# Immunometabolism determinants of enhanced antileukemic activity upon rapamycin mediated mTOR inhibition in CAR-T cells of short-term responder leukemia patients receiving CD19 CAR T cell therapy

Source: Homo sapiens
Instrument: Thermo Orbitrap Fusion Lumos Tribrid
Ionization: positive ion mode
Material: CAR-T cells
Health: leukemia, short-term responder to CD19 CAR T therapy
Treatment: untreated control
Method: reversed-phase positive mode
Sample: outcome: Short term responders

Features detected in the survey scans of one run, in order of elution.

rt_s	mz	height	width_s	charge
839	404.2282	3.5e5	7	-
839	137.0597	3.5e5	97	-
839	237.1115	3.4e5	16	-
840	349.2359	6.3e5	15	-
840	379.2472	3.9e5	11	-
840	462.3065	3.4e5	12	-
840	335.1842	3.3e5	3	-
840	165.9829	4.5e5	99	-
840	439.2694	4.3e5	10	-
840	265.1798	3.3e5	4	-
840	379.2116	3.3e5	9	-
840	493.3154	3.0e5	5	-
841	385.2738	1.2e6	5	-
841	242.2016	9.1e5	57	-
841	548.2751	5.0e5	8	-
841	100.0127	3.5e5	19	-
841	172.9564	3.5e5	26	-
841	316.2120	3.4e5	12	-
841	255.2320	8.4e5	8	-
841	233.1537	3.0e5	8	-
842	479.2626	3.9e5	8	-
842	444.3321	3.3e5	5	-
842	163.1481	3.0e5	7	-
843	111.5218	6.7e5	16	-
843	237.2214	5.2e5	8	-
843	483.2945	4.6e5	92	-
843	239.2008	4.3e5	7	-
843	184.1122	4.2e5	2	-
843	465.2838	4.2e5	67	-
843	730.5357	4.1e5	11	-
843	537.3048	4.0e5	9	-
843	815.6962	3.5e5	7	-
843	327.0782	1.1e6	4	-
843	421.2593	4.1e5	27	-
843	451.2685	3.7e5	72	-
843	613.3190	3.2e5	5	-
843	323.2211	3.1e5	4	-
844	507.3300	3.4e5	4	-
844	524.2743	9.5e5	4	-
844	504.8335	4.3e5	8	-
